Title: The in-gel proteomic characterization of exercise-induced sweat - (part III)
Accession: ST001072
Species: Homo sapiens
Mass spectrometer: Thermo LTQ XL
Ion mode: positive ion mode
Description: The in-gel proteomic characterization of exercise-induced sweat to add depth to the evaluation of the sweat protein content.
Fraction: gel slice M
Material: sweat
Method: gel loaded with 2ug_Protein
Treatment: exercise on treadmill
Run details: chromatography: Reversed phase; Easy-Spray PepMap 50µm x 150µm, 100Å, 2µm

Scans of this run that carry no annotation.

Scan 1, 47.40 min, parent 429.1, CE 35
	411.1; 7
	410.4; 3
	385.2; 2
	358.6; 8
	341.1; 100
	319.0; 6

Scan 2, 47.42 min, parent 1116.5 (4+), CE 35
	1689.0; 13
	1510.2; 17
	1450.5; 17
	1449.6; 16
	1446.7; 23
	1411.9; 15
	1402.4; 13
	1401.6; 21
	1361.4; 15
	1335.0; 40
	1326.7; 16
	1312.2; 20
	1294.7; 15
	1276.0; 16
	1257.8; 23
	1237.6; 25
	1230.0; 61
	1221.7; 22
	1210.0; 14
	1194.1; 17
	1184.7; 17
	1180.7; 37
	1176.3; 23
	1157.3; 16
	1104.0; 100
	1099.5; 15
	1098.4; 57
	1093.6; 32
	1091.4; 20
	1074.9; 14
	1060.1; 13
	1058.8; 20
	1050.4; 23
	1033.9; 15
	1010.8; 16
	802.2; 16

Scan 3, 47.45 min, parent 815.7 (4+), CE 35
	1234.7; 20
	1163.8; 18
	1051.7; 18
	1050.7; 25
	1033.0; 19
	1022.7; 16
	1020.6; 51
	1002.6; 17
	923.6; 22
	922.6; 30
	921.4; 21
	917.1; 28
	877.3; 100
	874.1; 22
	848.7; 18
	806.6; 16
	798.0; 61
	797.1; 86
	792.7; 29
	791.9; 56
	790.6; 37
	789.6; 25
	782.2; 21
	757.1; 22
	755.6; 23
	754.5; 24
	743.2; 30
	712.4; 28
	709.5; 17
	708.5; 36
	701.3; 58
	700.4; 99
	609.5; 32
	579.6; 18
	494.4; 20
	395.1; 43

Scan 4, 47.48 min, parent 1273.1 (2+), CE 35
	1813.0; 20
	1796.0; 8
	1656.8; 10
	1655.8; 41
	1558.1; 33
	1556.9; 99
	1469.9; 45
	1418.6; 10
	1416.5; 20
	1413.9; 12
	1411.0; 14
	1401.2; 12
	1323.7; 8
	1245.7; 24
	1236.9; 8
	1234.0; 21
	1233.0; 100
	1224.8; 11
	1206.9; 14
	1160.9; 14
	1128.7; 27
	1099.1; 21
	1085.4; 8
	1058.5; 14
	1057.6; 12
	986.1; 9
	973.4; 8
	944.7; 23
	895.3; 9
	891.4; 25
	791.3; 10
	788.5; 8
	779.1; 33
	777.0; 8
	716.5; 15
	641.2; 21

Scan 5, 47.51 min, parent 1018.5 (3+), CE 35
	1974.1; 40
	1738.7; 42
	1539.6; 47
	1520.8; 40
	1457.5; 52
	1440.4; 93
	1354.8; 39
	1295.9; 45
	1281.4; 51
	1243.3; 37
	1233.8; 52
	1215.6; 38
	1193.2; 53
	1161.8; 80
	1160.5; 38
	1104.0; 81
	1047.9; 40
	1002.7; 49
	1001.1; 77
	999.8; 51
	995.4; 36
	986.2; 38
	980.3; 52
	975.4; 52
	971.3; 55
	964.7; 40
	951.8; 100
	945.9; 51
	944.4; 96
	942.6; 90
	937.7; 53
	829.6; 35
	828.8; 39
	766.4; 37
	588.4; 50
	475.4; 49

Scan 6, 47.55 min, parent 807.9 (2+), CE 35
	1468.7; 20
	1450.6; 10
	1367.8; 28
	1349.6; 12
	1310.8; 21
	1220.6; 96
	1202.6; 37
	1184.7; 9
	1163.9; 41
	1145.7; 11
	1121.5; 26
	1050.7; 100
	1033.6; 22
	1032.7; 32
	1015.6; 8
	1006.6; 58
	988.5; 43
	922.6; 76
	907.6; 31
	889.5; 49
	821.6; 13
	794.4; 15
	790.2; 56
	776.5; 22
	735.9; 21
	727.1; 13
	708.5; 83
	693.4; 22
	675.4; 13
	609.5; 90
	565.3; 43
	547.3; 27
	537.2; 10
	494.5; 31
	452.1; 10
	395.4; 59

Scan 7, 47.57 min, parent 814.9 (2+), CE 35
	1482.7; 19
	1381.6; 24
	1311.0; 25
	1310.4; 9
	1234.7; 90
	1216.6; 35
	1163.7; 42
	1135.5; 29
	1117.6; 14
	1050.6; 85
	1033.8; 23
	1032.7; 27
	1020.6; 49
	1002.5; 49
	922.7; 76
	921.5; 37
	903.5; 27
	798.9; 10
	797.2; 85
	796.1; 22
	791.5; 17
	790.5; 21
	788.4; 8
	773.2; 11
	743.0; 33
	734.0; 10
	708.6; 68
	707.4; 17
	700.4; 25
	689.5; 10
	609.5; 100
	579.4; 22
	561.3; 38
	494.5; 30
	395.2; 45
	301.3; 11

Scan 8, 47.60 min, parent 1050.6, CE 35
	1033.6; 100
	1032.6; 40
	1015.8; 3
	1014.7; 3
	639.3; 3
	494.5; 4

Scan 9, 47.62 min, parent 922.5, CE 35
	904.8; 100
	904.0; 23
	903.0; 14
	901.4; 10
	900.3; 12
	878.5; 31
	877.2; 8
	868.5; 8
	813.0; 9
	807.8; 9
	776.3; 18
	758.2; 12
	740.7; 9
	740.0; 12
	708.6; 27
	675.4; 17
	663.5; 12
	659.2; 12
	657.2; 21
	641.2; 9
	630.1; 9
	612.0; 20
	609.4; 36
	576.4; 17
	558.1; 29
	528.3; 26
	512.2; 10
	510.4; 17
	500.3; 8
	494.3; 74
	482.7; 8
	445.0; 8
	429.3; 21
	411.2; 20
	395.3; 54
	298.1; 8

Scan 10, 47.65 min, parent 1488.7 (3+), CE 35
	1470.2; 58
	1414.1; 63
	1174.9; 100
	646.2; 25

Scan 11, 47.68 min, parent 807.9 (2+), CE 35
	1468.7; 19
	1367.7; 37
	1349.7; 16
	1310.8; 27
	1220.7; 88
	1220.1; 14
	1202.6; 38
	1163.8; 47
	1121.7; 29
	1050.6; 96
	1033.7; 21
	1032.6; 35
	1015.6; 12
	1006.5; 59
	988.5; 47
	922.6; 86
	907.5; 41
	889.5; 36
	821.7; 14
	794.6; 15
	790.2; 62
	781.1; 10
	776.4; 24
	736.0; 26
	727.0; 8
	708.6; 87
	693.4; 31
	675.4; 13
	609.5; 100
	565.2; 46
	547.3; 33
	537.3; 16
	494.4; 31
	452.1; 9
	395.2; 56
	361.2; 8

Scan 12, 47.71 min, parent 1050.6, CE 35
	1033.7; 100
	1032.8; 44
	1029.7; 2
	1014.7; 2
	1001.4; 2
	1000.0; 2
	494.4; 6

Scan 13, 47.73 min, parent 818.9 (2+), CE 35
	1490.9; 23
	1389.8; 16
	1242.8; 25
	1144.6; 24
	1143.6; 100
	956.2; 10
	944.6; 24
	930.0; 12
	913.5; 9
	858.2; 10
	843.6; 28
	809.9; 14
	801.0; 49
	800.2; 62
	797.8; 16
	796.9; 25
	795.9; 9
	792.4; 20
	788.2; 11
	786.4; 15
	772.9; 13
	772.0; 19
	760.1; 15
	759.1; 19
	756.3; 13
	747.3; 18
	731.8; 13
	730.6; 13
	705.2; 19
	704.0; 12
	702.7; 14
	678.7; 12
	563.8; 12
	494.3; 48
	457.4; 10
	395.1; 10

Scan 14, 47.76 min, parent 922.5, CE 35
	907.2; 12
	904.7; 85
	903.8; 100
	903.1; 23
	900.5; 16
	899.8; 7
	898.7; 9
	898.0; 12
	896.4; 27
	891.9; 8
	891.1; 13
	888.2; 8
	878.5; 17
	860.9; 9
	854.5; 9
	846.4; 7
	833.0; 7
	821.5; 21
	807.1; 13
	785.9; 12
	772.3; 7
	758.6; 7
	740.4; 7
	708.0; 9
	692.8; 8
	687.5; 7
	625.6; 9
	609.3; 18
	576.0; 9
	558.3; 12
	500.3; 10
	494.5; 32
	429.4; 8
	416.3; 12
	398.3; 8
	395.4; 26

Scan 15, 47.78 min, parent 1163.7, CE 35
	1147.7; 5
	1146.9; 8
	1146.1; 11
	1145.3; 16
	1130.7; 3
	1130.0; 11
	1127.0; 9
	1113.3; 3
	1111.8; 100
	1107.7; 14
	1094.2; 3
	1083.0; 3
	1057.1; 4
	1052.1; 3
	1049.6; 4
	1027.0; 4
	990.1; 4
	964.2; 8
	960.9; 8
	933.5; 3
	922.8; 3
	918.5; 4
	916.4; 3
	914.5; 3
	900.6; 3
	898.6; 7
	771.0; 4
	769.7; 9
	702.3; 3
	657.7; 8
	655.7; 5
	641.8; 3
	609.4; 9
	605.6; 3
	574.2; 7
	494.3; 10

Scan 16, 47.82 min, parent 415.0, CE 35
	399.0; 4
	397.1; 14
	396.3; 6
	371.2; 2
	344.8; 13
	327.0; 100
	301.2; 2

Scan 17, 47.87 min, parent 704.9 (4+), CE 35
	960.4; 14
	909.6; 20
	897.7; 15
	890.8; 20
	874.3; 91
	824.7; 53
	794.6; 13
	775.0; 15
	768.1; 100
	732.4; 18
	687.2; 98
	686.1; 48
	685.3; 18
	683.4; 20
	682.4; 59
	676.7; 28
	674.1; 17
	669.4; 14
	667.2; 32
	658.9; 13
	657.9; 18
	645.9; 23
	645.1; 29
	642.0; 33
	640.7; 14
	618.2; 13
	608.1; 24
	594.7; 15
	591.1; 40
	589.9; 50
	584.6; 16
	576.1; 20
	568.1; 24
	558.4; 16
	526.6; 23
	449.2; 28

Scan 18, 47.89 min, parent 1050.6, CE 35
	1033.8; 100
	1033.1; 21
	1032.5; 50
	1027.1; 2
	1026.1; 6
	1024.6; 2
	1015.7; 4
	1014.7; 4
	1013.5; 5
	1009.8; 3
	1008.4; 4
	1006.8; 3
	1003.7; 4
	1001.6; 3
	996.7; 3
	988.7; 2
	982.2; 6
	922.3; 3
	907.2; 3
	886.7; 5
	869.9; 2
	830.2; 2
	781.2; 4
	772.5; 2
	767.6; 3
	718.6; 2
	656.8; 3
	639.2; 4
	609.7; 6
	540.6; 4
	539.4; 3
	494.3; 3
	395.4; 3

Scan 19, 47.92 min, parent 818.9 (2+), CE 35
	1242.7; 16
	1143.5; 68
	1081.2; 14
	980.9; 33
	970.1; 18
	944.2; 72
	894.1; 27
	881.2; 39
	845.8; 47
	802.2; 23
	801.3; 100
	800.2; 94
	798.6; 21
	788.2; 18
	787.3; 24
	786.0; 27
	783.3; 18
	778.7; 39
	772.4; 45
	767.4; 25
	765.0; 18
	760.3; 27
	759.3; 35
	742.6; 18
	724.6; 28
	716.3; 19
	705.2; 22
	704.1; 24
	703.2; 19
	683.0; 16
	639.0; 17
	614.0; 19
	602.1; 20
	509.3; 29
	494.3; 31
	318.5; 17

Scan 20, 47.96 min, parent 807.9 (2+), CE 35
	1367.8; 28
	1349.7; 13
	1310.9; 17
	1220.6; 73
	1218.5; 9
	1202.5; 29
	1165.1; 15
	1163.8; 43
	1051.7; 9
	1050.7; 68
	1033.8; 16
	1032.9; 52
	1006.5; 35
	988.6; 46
	922.6; 81
	907.3; 26
	889.4; 32
	870.2; 11
	790.3; 63
	789.5; 52
	787.1; 11
	781.1; 11
	776.5; 20
	761.3; 11
	736.0; 18
	727.0; 13
	717.6; 10
	708.5; 80
	693.3; 34
	675.6; 10
	609.4; 100
	565.3; 26
	547.5; 22
	494.3; 19
	395.2; 67
	287.1; 11

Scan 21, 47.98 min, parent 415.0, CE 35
	399.2; 4
	397.0; 12
	396.2; 6
	374.0; 3
	370.9; 2
	344.8; 10
	327.0; 100

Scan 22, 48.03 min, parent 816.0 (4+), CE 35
	1021.5; 12
	1020.9; 34
	978.2; 22
	941.3; 11
	940.5; 12
	917.3; 15
	893.8; 14
	877.3; 100
	869.2; 15
	860.2; 12
	848.3; 26
	840.6; 12
	839.7; 35
	798.8; 12
	798.0; 40
	797.2; 17
	795.3; 11
	792.3; 100
	783.8; 26
	783.0; 30
	774.1; 12
	769.7; 12
	761.7; 16
	756.3; 23
	755.1; 15
	754.4; 13
	739.5; 13
	712.3; 37
	709.6; 18
	701.4; 13
	700.4; 34
	698.4; 19
	695.4; 15
	683.5; 13
	633.3; 14
	395.3; 20

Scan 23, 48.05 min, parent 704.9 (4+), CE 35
	960.3; 45
	874.1; 39
	866.7; 19
	825.2; 45
	824.4; 52
	768.6; 29
	767.9; 55
	732.4; 59
	695.8; 31
	686.8; 100
	685.8; 84
	683.4; 44
	677.1; 42
	669.0; 23
	668.2; 44
	660.0; 30
	659.1; 30
	657.9; 27
	646.0; 27
	645.1; 81
	642.1; 21
	641.0; 28
	640.2; 36
	633.1; 25
	632.5; 20
	619.0; 20
	616.2; 17
	590.9; 38
	590.2; 22
	584.9; 28
	571.1; 19
	569.3; 21
	568.4; 27
	535.6; 29
	526.7; 37
	439.4; 29

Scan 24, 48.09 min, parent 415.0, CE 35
	399.2; 5
	397.1; 13
	396.2; 5
	371.3; 4
	344.8; 11
	327.0; 100
	301.0; 2

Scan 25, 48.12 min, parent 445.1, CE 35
	445.1; 2
	429.1; 100
	427.2; 21
	426.4; 9
	425.1; 5
	408.7; 3
	403.7; 3
	401.2; 4
	399.1; 4
	386.1; 6
	358.6; 2
	350.9; 4
	341.1; 18
	330.9; 2

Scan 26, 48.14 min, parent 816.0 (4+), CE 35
	1235.6; 18
	1164.9; 27
	1021.6; 23
	1020.8; 36
	1003.7; 25
	979.0; 18
	940.8; 14
	922.3; 19
	918.2; 27
	916.7; 19
	877.4; 100
	860.3; 22
	857.1; 17
	849.3; 20
	848.6; 27
	801.2; 18
	798.2; 74
	797.3; 51
	792.7; 46
	791.9; 55
	784.3; 24
	783.2; 35
	756.9; 29
	752.5; 17
	744.2; 20
	712.8; 22
	712.0; 36
	709.2; 16
	708.4; 23
	700.6; 33
	700.0; 17
	698.3; 19
	680.5; 15
	609.3; 16
	469.7; 15
	395.4; 14

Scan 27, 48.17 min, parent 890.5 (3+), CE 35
	1905.3; 16
	1262.3; 18
	1257.9; 22
	1254.7; 21
	1253.7; 15
	1199.0; 28
	1189.6; 47
	1141.9; 36
	1133.7; 16
	1064.6; 15
	1060.7; 26
	1030.0; 28
	976.5; 47
	933.9; 31
	919.0; 28
	918.1; 18
	873.8; 59
	872.9; 56
	872.1; 100
	868.6; 24
	861.0; 22
	854.7; 43
	852.8; 19
	845.4; 31
	831.3; 32
	820.0; 24
	808.5; 21
	804.7; 20
	802.9; 15
	798.3; 24
	788.8; 26
	775.6; 16
	770.1; 21
	748.9; 15
	719.9; 25
	705.1; 18

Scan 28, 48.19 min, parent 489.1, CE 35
	488.8; 5
	471.2; 31
	470.4; 15
	469.3; 4
	460.3; 2
	458.1; 2
	453.1; 9
	452.2; 3
	451.1; 2
	448.4; 3
	447.6; 2
	445.0; 4
	442.7; 2
	430.1; 5
	429.3; 6
	425.1; 2
	423.8; 2
	418.3; 5
	417.3; 4
	415.3; 3
	402.9; 3
	401.1; 100
	399.9; 3
	395.1; 7
	375.1; 3
	374.2; 2

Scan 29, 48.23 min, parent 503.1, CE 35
	488.1; 3
	485.1; 19
	484.4; 9
	482.4; 3
	467.1; 4
	462.0; 4
	461.2; 2
	459.1; 4
	458.1; 2
	457.2; 3
	444.0; 5
	443.0; 3
	442.0; 3
	415.1; 30
	408.9; 4
	388.9; 3
	387.7; 2
	371.4; 3
	367.2; 2
	341.0; 11
	299.0; 3
	298.4; 6
	281.1; 100
	265.1; 4
	221.2; 11

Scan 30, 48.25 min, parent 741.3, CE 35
	728.9; 18
	724.8; 9
	724.1; 17
	723.0; 100
	720.9; 9
	719.1; 9
	714.4; 16
	705.1; 17
	703.0; 8
	699.7; 12
	697.2; 21
	696.0; 7
	695.0; 19
	692.1; 15
	685.0; 7
	682.7; 8
	681.8; 34
	680.6; 7
	653.3; 7
	647.2; 6
	645.0; 8
	643.3; 10
	627.0; 18
	608.9; 5
	589.9; 6
	581.5; 5
	570.5; 9
	559.1; 6
	547.2; 9
	503.1; 10
	459.2; 10
	415.3; 43
	371.2; 44
	348.4; 5
	309.2; 9
	308.4; 6

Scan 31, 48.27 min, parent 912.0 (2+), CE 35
	1649.1; 8
	1595.9; 11
	1549.9; 10
	1450.0; 16
	1449.0; 30
	1419.0; 12
	1362.7; 12
	1361.7; 27
	1344.8; 10
	1343.8; 8
	1302.9; 25
	1301.8; 67
	1248.7; 15
	1231.8; 10
	1215.9; 49
	1214.9; 100
	1214.2; 8
	1106.5; 7
	1019.6; 9
	1004.8; 14
	1002.5; 11
	894.9; 10
	894.0; 13
	805.6; 15
	804.6; 44
	799.2; 25
	798.5; 36
	789.5; 18
	717.5; 17
	646.5; 20
	609.4; 25
	592.3; 7
	575.4; 21
	462.3; 48
	405.3; 7
	375.3; 17

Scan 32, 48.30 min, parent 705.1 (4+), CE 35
	897.5; 12
	874.3; 33
	858.5; 20
	857.5; 24
	841.3; 17
	825.2; 54
	824.5; 33
	812.6; 14
	768.3; 60
	732.7; 79
	696.2; 16
	692.9; 12
	687.1; 100
	686.1; 36
	684.6; 36
	682.7; 11
	677.6; 16
	676.7; 25
	674.1; 23
	669.1; 21
	668.1; 19
	658.1; 11
	646.1; 32
	642.3; 29
	641.4; 22
	640.6; 22
	633.3; 11
	619.7; 24
	619.0; 18
	611.0; 13
	591.4; 41
	590.7; 15
	585.8; 16
	585.0; 25
	568.4; 22
	535.5; 28

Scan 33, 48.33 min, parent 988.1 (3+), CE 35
	1312.9; 9
	1267.6; 13
	1265.9; 5
	1248.7; 4
	1243.2; 5
	1217.3; 10
	1197.3; 6
	1161.0; 100
	1160.3; 78
	1151.3; 5
	1110.2; 5
	1093.3; 6
	1049.7; 5
	1040.3; 4
	970.7; 14
	969.7; 9
	968.1; 7
	952.3; 5
	938.7; 5
	936.5; 9
	929.1; 7
	925.1; 10
	922.6; 5
	920.7; 41
	914.3; 4
	882.3; 5
	871.9; 6
	869.9; 4
	855.5; 5
	854.7; 5
	830.8; 4
	742.5; 7
	642.1; 6
	624.5; 9
	606.4; 6
	511.3; 6

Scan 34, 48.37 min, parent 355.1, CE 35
	339.2; 4
	337.1; 4
	284.9; 15
	267.0; 100

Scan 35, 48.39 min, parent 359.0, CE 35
	359.0; 6
	342.9; 4
	342.1; 3
	341.0; 100
	339.2; 3
	331.1; 5
	327.0; 9
	322.8; 2
	318.1; 3
	316.9; 3
	315.3; 4
	313.2; 3
	299.3; 2
	287.1; 4
	271.0; 6
	270.0; 23
	269.0; 10
	268.1; 5
	264.9; 2
	261.2; 2
	240.2; 3

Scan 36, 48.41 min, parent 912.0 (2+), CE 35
	1596.0; 31
	1449.1; 41
	1301.7; 60
	1278.6; 34
	1214.8; 100
	1157.3; 21
	1135.3; 46
	1126.6; 22
	1115.3; 36
	1107.9; 30
	1004.9; 21
	1002.7; 37
	976.6; 31
	894.7; 25
	893.8; 62
	893.0; 38
	886.0; 34
	881.0; 27
	871.5; 29
	870.7; 20
	865.7; 22
	860.0; 29
	847.8; 22
	837.1; 21
	820.3; 23
	804.6; 66
	798.5; 69
	717.5; 55
	690.0; 34
	646.3; 35
	609.5; 36
	575.6; 23
	574.2; 22
	564.5; 27
	462.4; 62
	375.5; 49

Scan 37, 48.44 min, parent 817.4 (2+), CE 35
	1386.7; 36
	1310.8; 12
	1239.8; 68
	1221.8; 21
	1163.7; 39
	1145.8; 19
	1140.5; 19
	1050.7; 98
	1033.7; 14
	1032.8; 23
	1025.5; 49
	1021.9; 21
	1015.3; 17
	1007.6; 35
	926.6; 34
	922.6; 77
	908.5; 44
	877.6; 16
	799.8; 53
	798.9; 59
	795.3; 23
	793.0; 18
	784.6; 12
	761.9; 13
	713.1; 13
	712.3; 51
	708.5; 93
	703.0; 21
	701.5; 14
	694.4; 11
	609.3; 100
	584.3; 39
	566.4; 22
	506.3; 14
	494.4; 27
	395.4; 65

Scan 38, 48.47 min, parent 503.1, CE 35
	485.1; 18
	484.4; 13
	483.1; 3
	461.9; 3
	456.6; 3
	444.1; 6
	443.1; 5
	415.1; 28
	409.1; 5
	388.8; 5
	341.2; 9
	298.6; 10
	281.1; 100
	265.1; 5
	221.2; 9

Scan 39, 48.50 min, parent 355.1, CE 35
	339.0; 5
	337.1; 4
	285.0; 17
	267.0; 100

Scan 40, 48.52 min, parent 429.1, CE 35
	411.1; 8
	410.2; 4
	358.9; 7
	358.2; 4
	341.1; 100
	319.0; 5
